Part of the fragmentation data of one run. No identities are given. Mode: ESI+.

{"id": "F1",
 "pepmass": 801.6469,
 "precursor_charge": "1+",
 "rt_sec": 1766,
 "mz": [184.1730,185.0331,186.0011,86.1151],
 "rel": [100,28,10,5]}

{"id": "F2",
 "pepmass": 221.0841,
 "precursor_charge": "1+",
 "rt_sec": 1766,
 "mz": [149.0090,91.0500,73.0421,93.0720,177.0240,208.9191,56.9880,75.0860,163.0871,205.1280,44.9221],
 "rel": [100,20,19,8,7,6,6,6,6,5,5]}

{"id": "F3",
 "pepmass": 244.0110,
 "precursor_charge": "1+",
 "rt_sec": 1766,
 "mz": [83.0301,54.9141,72.9751,160.0060,111.9840,226.1580,188.0901,216.0910,157.9060,57.0491,180.1560],
 "rel": [100,92,29,18,7,7,7,6,5,5,4]}

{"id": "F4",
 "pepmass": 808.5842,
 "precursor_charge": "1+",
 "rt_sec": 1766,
 "mz": [184.1261,625.6340,749.5660,86.0960,146.9881,603.5811],
 "rel": [100,17,9,7,6,5]}

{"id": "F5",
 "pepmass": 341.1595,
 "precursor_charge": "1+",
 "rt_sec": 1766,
 "mz": [99.0151,72.9781,91.0001,324.9870,56.9131,54.9880,81.1020,71.0011,95.1090,85.0400,285.2931,74.9371,97.1040,69.0270],
 "rel": [100,68,61,21,14,13,9,7,7,6,5,5,5,4]}

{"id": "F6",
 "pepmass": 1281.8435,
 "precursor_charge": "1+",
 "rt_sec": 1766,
 "mz": [264.2600,630.6301,618.6381,648.6250,282.2510,252.2230,810.8760,384.3500,274.2371,649.0840],
 "rel": [100,55,18,16,16,14,8,6,6,6]}

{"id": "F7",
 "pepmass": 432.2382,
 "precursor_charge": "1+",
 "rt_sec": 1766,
 "mz": [119.0650,135.0760,165.0500,167.0051,166.0120],
 "rel": [100,39,11,6,6]}

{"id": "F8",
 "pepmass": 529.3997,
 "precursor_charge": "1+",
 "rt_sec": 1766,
 "mz": [184.0190,104.0480,184.9980,512.4061,369.2810,105.1320],
 "rel": [100,72,23,21,21,16]}

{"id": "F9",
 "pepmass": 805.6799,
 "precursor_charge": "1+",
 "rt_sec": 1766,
 "mz": [184.0450,622.5750,746.5391,86.1060,184.9970,146.9431,621.5180],
 "rel": [100,42,22,8,8,7,7]}

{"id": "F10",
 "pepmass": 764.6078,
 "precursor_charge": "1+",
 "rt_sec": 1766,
 "mz": [184.0500,185.1001,264.2120,186.1270,640.6710,764.6160,262.2000,623.5090,467.3960,86.1100,575.5190,705.5050,491.4060,102.0890],
 "rel": [100,41,30,22,20,20,16,9,7,7,6,5,5,4]}

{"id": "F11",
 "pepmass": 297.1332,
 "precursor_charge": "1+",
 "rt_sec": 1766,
 "mz": [227.0840,224.9870,56.9611,54.9441,282.9420,81.0021,90.9930,73.0290,226.0840,69.0060,97.0891,281.0480,83.0350,85.0950,229.0520,111.1211,121.0870,70.9950,133.0670,181.0861,199.0480,93.0080,109.0520,66.9761,125.0930,74.9790,255.0070,123.1420],
 "rel": [100,37,35,30,22,21,20,19,18,17,16,13,13,9,9,9,9,8,8,7,6,6,6,6,5,5,4,4]}

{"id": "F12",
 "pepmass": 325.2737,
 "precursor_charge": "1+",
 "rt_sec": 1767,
 "mz": [56.9550,83.0760,68.9800,70.9940,95.0680,307.1630,135.0870,81.0240,85.0030,120.9870,54.9400,213.1741,109.1041,149.0790,123.1571,111.0420,93.0510,124.9870,223.2230,67.0170,179.0540,137.0771,265.2570,195.0840,59.0380,151.0990,157.0211,283.0850],
 "rel": [100,79,74,44,35,34,33,29,27,27,22,21,18,18,17,17,17,16,13,13,11,11,10,10,9,9,8,8]}

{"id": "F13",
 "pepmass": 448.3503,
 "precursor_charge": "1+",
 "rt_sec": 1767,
 "mz": [149.0400,84.9480,171.0151,361.0320,362.1360,149.9770,359.9190,91.0940,73.0560,226.0400,70.9951,57.0230,361.7440,142.0530,199.1560,167.9171,134.9730,99.0120,359.0791,166.9101,296.9270,344.1430,151.1231,72.0781,367.2931,353.3491,343.1611,163.1711],
 "rel": [100,53,51,47,43,32,31,28,27,24,22,22,20,19,18,17,17,16,16,16,14,14,12,11,11,11,10,10]}

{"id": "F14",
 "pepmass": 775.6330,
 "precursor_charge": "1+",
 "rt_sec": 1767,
 "mz": [184.0941,592.5560,315.3871,716.6611,775.6360,146.9541,314.3600,570.6091,185.1120,651.6880,186.0480],
 "rel": [100,72,54,42,41,37,31,25,19,9,7]}

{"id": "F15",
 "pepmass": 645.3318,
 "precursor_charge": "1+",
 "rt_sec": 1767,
 "mz": [545.2450,627.3340,159.0570,407.1020,339.0710,73.0070,75.0210,463.2000,81.0440,289.2180,405.0080,90.9631,549.1631,322.9830,141.0361,561.1130,264.0970,83.1050,99.0070,467.0321,319.1220,265.1371,465.0140,263.1411,503.3460],
 "rel": [100,66,46,42,22,13,12,12,11,9,9,8,8,6,6,5,5,5,5,4,4,4,4,4,4]}

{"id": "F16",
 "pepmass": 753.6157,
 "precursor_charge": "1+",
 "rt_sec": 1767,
 "mz": [184.1371,185.0750,186.0930,570.5540],
 "rel": [100,32,12,6]}

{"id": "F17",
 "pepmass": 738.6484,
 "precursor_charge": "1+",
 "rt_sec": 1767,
 "mz": [184.0661,185.0930,599.5471,186.0890,313.3840],
 "rel": [100,28,15,13,8]}

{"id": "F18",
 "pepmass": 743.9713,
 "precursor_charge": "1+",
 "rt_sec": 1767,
 "mz": [184.1040,538.9380,621.0070,184.9280,355.0201,496.8470,469.7690,357.2180,511.9561,223.0940,454.9790,701.8660,356.0670,298.9940,511.5960,412.4991,427.7881,470.3091,412.8900,373.3120,384.8271,552.6660,428.9531,356.8000,384.3391,470.7361,468.8680,370.9530],
 "rel": [100,43,35,20,20,17,15,13,12,12,11,9,8,8,8,7,7,7,7,6,6,6,6,6,6,6,5,5]}

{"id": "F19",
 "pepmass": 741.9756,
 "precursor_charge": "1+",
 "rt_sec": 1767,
 "mz": [355.0431,184.0920,221.1220,299.0471,239.0800,536.8381,222.9840,371.1860,359.0031,618.7300,429.4700,509.7520,186.1140,467.6900,284.8061,494.0431,225.0340,452.7621,410.9220,149.0150,382.7111,185.1760,295.1750,184.8670,619.1070,494.8050,297.1730,72.8941],
 "rel": [100,83,49,44,43,41,36,36,29,26,19,16,16,14,13,12,11,11,11,11,10,10,10,9,9,8,8,8]}

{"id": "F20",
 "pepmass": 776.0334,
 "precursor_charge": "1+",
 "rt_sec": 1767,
 "mz": [184.0430,185.1131,512.8810,470.9041,580.9560,544.8440,607.8900,386.7910,718.0320,595.4830,428.8141,516.8410,761.2421,359.0340],
 "rel": [100,16,15,11,10,10,10,9,8,8,6,6,5,5]}

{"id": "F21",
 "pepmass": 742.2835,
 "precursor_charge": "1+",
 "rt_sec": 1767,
 "mz": [184.0341,185.0370,602.5710,299.0920,354.9890],
 "rel": [100,12,11,5,4]}

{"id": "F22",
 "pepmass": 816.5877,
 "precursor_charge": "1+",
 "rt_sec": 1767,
 "mz": [184.0341,185.0320,758.5551,186.1290,634.5300,86.0340],
 "rel": [100,20,11,11,8,7]}

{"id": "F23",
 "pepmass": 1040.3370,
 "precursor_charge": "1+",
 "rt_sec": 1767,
 "mz": [355.0691,299.0180,356.0231,552.1420,284.7810,359.0320,285.0960,357.0331,360.0880,167.0410,384.0980,361.2770,373.0390,431.3240,468.1841,300.0461,300.9001,551.7740,551.2680,896.4710,429.1350,745.3591,356.4270,740.6550,472.9930,224.8410,843.9840,362.8271],
 "rel": [100,75,56,47,47,44,36,35,27,27,24,24,23,19,19,19,18,17,16,15,14,14,14,14,14,13,13,13]}

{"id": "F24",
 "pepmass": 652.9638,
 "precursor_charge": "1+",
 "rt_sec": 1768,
 "mz": [553.9921,511.9410,427.8361,526.8920,385.6790,469.9141,581.0800,586.0040,525.1860,443.0551,637.2880,585.6680,484.6871,384.7380,385.1680,442.4301,558.8480,357.8651,386.1241,485.0450,468.8420,400.7080,398.8011,636.3100,431.9961,356.4360,554.4360,581.4590],
 "rel": [100,35,33,24,23,20,20,18,11,10,10,10,9,9,8,8,7,7,7,7,6,6,6,6,5,5,5,5]}

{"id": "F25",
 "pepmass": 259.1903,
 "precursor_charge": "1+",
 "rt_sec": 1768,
 "mz": [123.1091,129.0110,101.0020,56.9620,174.9951,110.9810,217.1061,199.0530,81.0411,189.0620,54.9560,147.0540,107.0890,241.0600,161.0170,135.1410,171.1440,137.0930,94.9690,121.0260,133.0811,156.8881,231.1491,149.0761,181.0130,97.0381,71.0120,104.9630],
 "rel": [100,75,74,64,58,50,41,35,31,31,31,31,30,29,27,27,23,22,22,21,21,19,19,19,19,19,18,16]}

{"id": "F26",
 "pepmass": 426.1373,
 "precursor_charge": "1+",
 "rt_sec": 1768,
 "mz": [229.0130,271.0131,355.8700,100.9900,349.1090,355.2850,289.1371,184.2220,239.9251,85.0981,141.0880,210.9151,409.1950,408.2520,230.9890,331.8870,130.8311],
 "rel": [100,78,51,26,24,8,8,6,5,5,5,5,5,5,4,4,4]}

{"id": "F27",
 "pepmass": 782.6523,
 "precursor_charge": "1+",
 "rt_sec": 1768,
 "mz": [184.0600,598.5950,722.5341,146.9341,86.1190,576.5601,185.0291,597.5341],
 "rel": [100,67,42,20,14,13,10,7]}

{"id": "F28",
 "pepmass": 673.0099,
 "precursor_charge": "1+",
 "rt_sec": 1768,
 "mz": [549.9880,465.8330,507.8540,381.8460,381.4460,523.0400,581.8470,383.0010,314.3170,397.8401,396.8150,424.7601,396.3741,424.0370,522.6970,545.0190,464.7710,614.0400,507.3450,353.9740,481.8641,369.9950,438.8980,481.1140,523.7590,355.0341,488.8591,212.8500],
 "rel": [100,55,46,24,20,20,15,13,13,12,11,10,9,8,8,8,8,8,8,8,7,7,7,7,6,6,6,5]}

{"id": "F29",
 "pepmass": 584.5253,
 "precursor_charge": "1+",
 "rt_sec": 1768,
 "mz": [313.3080,264.3170,549.5750,311.3150,285.2371,262.2331,426.7350,385.0301,95.0920,339.2361,85.0641,71.0540,468.8710,549.2440,340.1670,468.5220,510.9361,133.0740,335.2621,399.2330,123.0441,566.5070,376.3711,97.1251,283.0650,477.3710,472.1730,147.1670],
 "rel": [100,81,72,56,46,45,28,27,25,22,19,18,18,17,16,16,15,12,11,11,10,10,10,10,9,9,8,8]}

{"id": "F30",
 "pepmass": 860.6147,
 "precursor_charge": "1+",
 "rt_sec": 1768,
 "mz": [677.5471,184.1281,801.5891,146.9580,86.0291,655.4921,775.5981,716.5200,87.0670,185.1000,262.2981,676.7811,842.6791,314.3230,655.8470],
 "rel": [100,89,44,26,16,12,10,8,7,7,7,6,5,4,4]}

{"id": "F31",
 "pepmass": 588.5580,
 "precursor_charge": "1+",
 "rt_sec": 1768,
 "mz": [346.2770,299.2640,570.6071,225.2250,272.2390,83.0920,95.1190,369.3610,243.1270,135.0050,81.0040,569.5391,70.9920,123.1540,300.1430,66.9850,68.9701,149.0130,244.1420],
 "rel": [100,95,64,14,14,10,9,9,8,6,6,6,6,6,5,5,5,4,4]}

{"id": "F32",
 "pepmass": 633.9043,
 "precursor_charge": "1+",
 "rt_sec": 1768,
 "mz": [339.3391,337.3860,601.5410,512.9050,95.0680,470.8990,81.0411,121.0900,428.7980,538.8080,135.0841,581.2911,123.0500,247.1861,400.7310,263.2310,443.9351,511.8280,554.9340,496.8680,427.8801,384.7521,499.8710,83.0280,525.1580,498.7960],
 "rel": [100,77,64,11,11,9,8,6,6,6,6,6,6,6,5,5,5,5,5,4,4,4,4,4,4,4]}

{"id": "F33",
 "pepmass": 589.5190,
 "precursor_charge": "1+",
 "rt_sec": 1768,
 "mz": [347.3611,571.5220,299.2470,95.1280,346.3530,300.3361,81.0740,83.0750,121.0201,533.4150,135.0610,111.0751,67.0730,251.3000,123.1640,149.1410,85.0981,70.9120,243.1861,165.1151,265.2191,225.1221,247.1220,571.9650,244.2380,139.0650,372.6820,125.0951],
 "rel": [100,80,69,64,54,54,53,49,48,39,28,28,23,22,21,19,17,15,15,15,14,13,12,10,9,9,8,8]}

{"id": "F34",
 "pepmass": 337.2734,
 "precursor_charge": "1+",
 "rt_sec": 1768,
 "mz": [80.9790,95.0390,56.9760,68.9350,277.2111,109.1170,67.0731,83.0741,221.1841,249.2160,87.0130,123.0890,54.9071,137.1010,133.0941,147.1671,135.0441,161.0630,239.1720,121.1280,105.0961,119.0390,93.0010,165.1281,263.0190,281.2220,59.0300,175.1011],
 "rel": [100,85,72,67,66,65,64,59,52,52,50,44,38,37,34,33,32,31,26,26,24,23,21,21,18,18,18,18]}

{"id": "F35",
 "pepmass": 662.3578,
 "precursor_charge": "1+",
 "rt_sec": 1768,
 "mz": [627.3931,184.0531,339.2791,545.2521,363.3200,337.3151,74.0400,645.2141,407.2371,289.3270,463.1090,158.9440,365.2820,645.6520,95.0580,121.1380,271.0870,80.9950,69.0280,405.1670,537.9340,510.9481,97.0010,73.0601],
 "rel": [100,83,60,40,24,20,16,14,13,12,9,9,9,8,7,7,6,6,5,5,4,4,4,4]}

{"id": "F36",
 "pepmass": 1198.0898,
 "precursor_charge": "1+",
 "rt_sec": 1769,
 "mz": [610.6710,184.1140,762.4700,86.0271,777.8791,821.6700,591.7731,313.6660,321.3721,641.4790,353.9300,504.2160,504.8010,598.8340,601.2971,467.3410,896.1640,348.8080,611.0710,882.1900,605.2600],
 "rel": [100,22,11,11,11,10,10,9,9,8,6,6,6,5,5,5,5,5,5,4,4]}

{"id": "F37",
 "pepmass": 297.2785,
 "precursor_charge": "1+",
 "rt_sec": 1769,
 "mz": [227.0320,56.9531,224.9880,54.9011,73.0380,91.0660,83.0550,81.0181,282.9691,225.9820,228.9490,69.0820,93.0170,95.1070,111.1050,132.9180,97.0070,85.0230,135.1300,71.0200,279.1381,199.0500,107.0941,121.0340,74.9070,280.8440,281.1620,109.1120],
 "rel": [100,40,32,32,31,27,24,23,21,20,19,18,15,14,14,14,13,13,13,12,9,9,8,8,7,7,6,6]}

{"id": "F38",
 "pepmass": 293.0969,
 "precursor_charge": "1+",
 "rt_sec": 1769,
 "mz": [101.0400,123.0680,149.1030,57.0670,135.1050,237.0651,58.8940,70.9700,275.2030,247.2210,83.0150,151.0580,80.9581,85.0390,111.0491,193.1830,257.2470,121.0711,197.1010,68.9730,125.1250,176.9680,137.0540,107.0840,167.2040,175.0691],
 "rel": [100,100,41,12,11,10,9,9,9,9,8,8,7,6,6,6,6,6,5,5,4,4,4,4,4,4]}

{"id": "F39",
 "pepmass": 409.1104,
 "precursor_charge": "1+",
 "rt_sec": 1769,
 "mz": [228.9021,270.9441,83.0570,391.1930,109.1061,97.1360,94.9830,246.9440,101.0020,107.0920,71.0920,353.1830,355.0850,167.1490,271.2901,136.9980,123.0800,251.1280,325.7661,69.0620,302.2130,156.9610,349.0760,297.3091,144.9461,167.8850,373.1130,289.2020],
 "rel": [100,79,13,12,10,10,10,9,8,8,7,7,7,7,7,7,7,6,5,5,5,5,5,5,5,5,5,4]}

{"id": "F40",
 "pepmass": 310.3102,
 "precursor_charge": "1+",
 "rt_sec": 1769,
 "mz": [101.0500,57.0290,83.0630,149.0971,97.0660,68.9890,107.0241,111.0971,114.0350,95.1090,135.0660,163.1041,177.1110,123.0561,121.0700,70.9771,80.9970,125.1401,85.0490,228.2871,124.0871,250.1420,212.1620,191.0161,66.9130,265.0150,198.1651,181.2071],
 "rel": [100,36,32,24,23,22,18,17,15,14,13,12,12,12,12,12,10,9,9,9,9,9,8,8,8,8,8,7]}

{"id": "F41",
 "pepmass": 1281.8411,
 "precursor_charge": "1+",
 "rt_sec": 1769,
 "mz": [264.3120,632.6310,265.2510,631.6271,649.5280,252.1660,283.6871,619.5590,184.0410,274.3410,253.2510,650.7510,630.7440,283.2720,426.4670,521.4560,738.0281,292.1520,811.6880,784.8560,650.2820,266.2740,618.5970,291.8050,254.1090,747.1420,134.9930,519.3910],
 "rel": [100,90,80,40,30,30,29,27,27,22,21,19,18,18,18,17,15,13,13,12,12,11,11,10,10,9,9,9]}

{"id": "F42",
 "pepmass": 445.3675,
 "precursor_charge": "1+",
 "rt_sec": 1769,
 "mz": [358.9800,203.1030,204.0060,185.1010,73.0161,91.0200,149.0200,341.0070,186.0270,139.1060,167.0630,71.0640,56.9281,224.9971,324.9370,140.0771,239.0600,81.0190,428.9131,223.2061],
 "rel": [100,98,53,25,24,23,19,16,16,15,15,13,11,6,6,6,6,5,5,4]}

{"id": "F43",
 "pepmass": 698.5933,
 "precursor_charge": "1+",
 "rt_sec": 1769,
 "mz": [225.0560,239.0141,299.0910,369.0960,411.3300,425.2780,221.1391,439.3260,295.1000,551.4451,149.0350,167.0100,313.0590,453.3780,95.0780,220.7760,639.4280,537.6240,226.9721,523.6160,123.1521,112.9170,146.8970,81.0880,515.5840,119.0860,281.0900,515.1510],
 "rel": [100,88,80,71,71,70,69,67,63,56,30,30,19,19,17,17,17,17,15,15,14,13,11,10,9,9,8,8]}

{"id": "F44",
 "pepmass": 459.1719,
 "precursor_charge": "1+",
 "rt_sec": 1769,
 "mz": [383.3240,159.0180,225.0020,226.0271,300.1080,240.0060,239.1280,149.0310,299.0190,221.0690,166.9911,150.1251,72.9110,91.0520,238.7611,282.1071,222.1560,119.0440,221.8010,370.0450,369.3350,167.8190,296.1770,95.1021,295.8760,246.0490,123.1341,109.1080],
 "rel": [100,87,68,66,64,54,49,46,35,27,26,21,20,19,17,17,16,16,15,15,14,14,12,11,11,11,11,10]}

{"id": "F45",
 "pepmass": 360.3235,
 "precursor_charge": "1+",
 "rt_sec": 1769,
 "mz": [99.0141,100.0650,270.1241,341.2400,54.9900,80.9940],
 "rel": [100,40,16,8,6,6]}

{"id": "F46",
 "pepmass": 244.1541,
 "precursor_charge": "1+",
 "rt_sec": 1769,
 "mz": [83.1121,55.0061,73.0161,159.9030,216.0030,112.0290,187.9381,157.8190,141.0081],
 "rel": [100,74,20,19,8,7,7,5,5]}

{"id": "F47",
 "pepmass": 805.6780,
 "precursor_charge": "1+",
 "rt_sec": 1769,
 "mz": [184.0420,624.6331,748.6370,185.0580],
 "rel": [100,25,14,14]}

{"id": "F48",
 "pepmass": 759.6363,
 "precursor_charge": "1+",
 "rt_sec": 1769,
 "mz": [183.9370,186.0600],
 "rel": [100,5]}

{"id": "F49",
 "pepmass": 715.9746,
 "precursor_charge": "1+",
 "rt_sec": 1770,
 "mz": [510.9301,426.7280,384.7050,468.8890,579.0590,606.0760,514.8101,356.7071,563.8820,483.9351,425.7250,400.8170,591.9020,399.9241,542.7971,537.8460,536.8690,399.3611,515.2061,441.9510,495.7691,440.9700,543.1990,515.7570,479.9801,482.7671,384.2330,424.8650],
 "rel": [100,96,82,61,44,35,31,28,19,19,18,17,16,13,11,11,10,9,9,9,9,8,8,8,8,8,7,7]}

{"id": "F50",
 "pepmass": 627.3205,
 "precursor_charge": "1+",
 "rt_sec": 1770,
 "mz": [341.3220,545.3710,159.0811,95.0400,81.0170,239.0900,241.0430,463.2010,407.0651,240.0931,93.0970,203.1760,339.0900,226.9711,119.0980,85.0740,97.0810,91.0830,70.9391,109.1340,72.9670,225.0690,66.9830,221.0460,226.0061,78.9910,149.0171,74.9940],
 "rel": [100,78,48,31,27,25,25,24,23,20,19,19,18,18,18,17,15,15,14,14,14,14,14,13,13,12,12,12]}

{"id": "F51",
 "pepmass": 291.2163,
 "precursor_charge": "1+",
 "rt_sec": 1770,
 "mz": [121.0050,123.0361,95.0680,85.0570,273.2191,81.0920,57.0290,255.2210,108.9721,107.0321,161.1211,104.9301,231.1040,58.9900,197.2321,245.2460,135.0950,175.1690,83.0290,162.9510,221.1060,202.9471,157.1070,97.0351,101.0671,147.1460,70.9850,212.9370],
 "rel": [100,55,49,42,41,40,39,37,34,32,29,29,28,27,25,24,23,22,20,20,18,17,17,17,16,16,15,15]}

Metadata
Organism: Homo sapiens
MS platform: Orbitrap Eclipse
Method: MS/MS in quadrupole linear ion trap
Material: plasma (NIST SRM 1950 reference material)
Dataset: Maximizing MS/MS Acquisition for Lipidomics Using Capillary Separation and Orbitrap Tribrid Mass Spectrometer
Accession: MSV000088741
